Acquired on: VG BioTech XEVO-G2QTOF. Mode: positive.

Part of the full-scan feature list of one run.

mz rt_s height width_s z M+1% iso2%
176.974 854 3.6e2 0 - - -
113.963 855 3.7e2 1 - - -
117.934 855 2.7e2 1 - - -
128.952 856 4.7e2 6 - - -
135.945 857 6.4e2 4 1 12 -
163.939 857 4.3e2 5 - - -
130.966 857 4.2e2 3 - - -
145.931 858 2.9e2 2 - - -
118.944 859 3.5e2 3 - - -
143.960 859 3.7e2 4 - - -
118.942 860 3.6e2 1 - - -
113.965 860 3.9e2 1 - - -
176.974 860 3.2e2 1 1 20 -
163.938 860 4.0e2 1 - - -
117.935 860 3.1e2 2 - - -
118.943 862 3.8e2 3 - - -
145.930 863 3.2e2 1 - - -
176.970 864 3.4e2 1 - - -
143.959 864 4.4e2 2 - - -
113.963 864 3.4e2 3 - - -
128.951 864 4.5e2 2 - - -
163.941 865 4.6e2 5 - - -
113.963 865 4.4e2 4 - - -
128.950 867 3.3e2 2 - - -
117.938 867 2.7e2 0 - - -
139.963 868 2.9e2 1 - - -
145.930 868 2.7e2 1 - - -
159.970 869 5.2e2 1 - - -
186.957 870 6.5e2 4 - - -
182.987 870 3.6e2 1 1 19 -
128.951 871 3.1e2 4 - - -
117.935 872 3.2e2 2 - - -
143.959 872 5.2e2 3 - - -
159.973 872 5.5e2 1 - - -
186.955 873 5.5e2 1 - - -
163.939 873 2.7e2 2 - - -
176.972 873 4.1e2 1 - - -
186.952 874 4.0e2 1 - - -
130.967 874 3.9e2 1 - - -
113.964 875 3.3e2 3 - - -
113.960 876 2.8e2 1 - - -
163.941 876 3.8e2 3 - - -
135.946 876 4.7e2 2 - - -
113.964 877 3.7e2 4 - - -
145.930 877 3.3e2 2 - - -
128.951 878 3.9e2 0 - - -
143.961 879 4.8e2 1 - - -
159.966 879 4.7e2 1 - - -
163.939 880 2.9e2 2 - - -
130.967 880 4.5e2 4 - - -
117.933 882 2.7e2 0 - - -
130.970 882 3.9e2 0 - - -
145.927 883 2.9e2 1 - - -
176.973 884 3.2e2 2 - - -
128.950 884 3.4e2 1 - - -
117.937 884 2.7e2 3 - - -
163.941 885 3.9e2 3 - - -
143.960 885 4.2e2 4 - - -
145.930 885 3.3e2 1 - - -
145.931 887 2.9e2 2 - - -
117.934 888 3.5e2 1 - - -
163.940 889 4.1e2 2 - - -
159.968 889 6.4e2 4 - - -
143.961 890 3.0e2 1 - - -
128.950 890 4.5e2 1 - - -
113.964 890 3.8e2 1 - - -
145.932 891 3.9e2 1 - - -
182.987 891 2.7e2 1 - - -
176.973 891 3.2e2 1 - - -
130.967 892 4.4e2 2 - - -
143.963 892 4.0e2 1 - - -
159.970 892 5.7e2 1 - - -
128.951 892 4.0e2 2 - - -
113.966 893 3.0e2 1 - - -
163.944 893 3.0e2 1 - - -
113.963 894 3.2e2 2 - - -
159.969 894 6.4e2 5 - - -
113.966 894 3.4e2 1 - - -
128.954 895 3.3e2 1 - - -
118.942 895 2.9e2 1 - - -
159.970 896 5.8e2 2 - - -
130.969 896 3.3e2 2 - - -
163.942 897 3.7e2 2 - - -
176.971 898 2.8e2 2 - - -
118.943 898 2.7e2 1 - - -
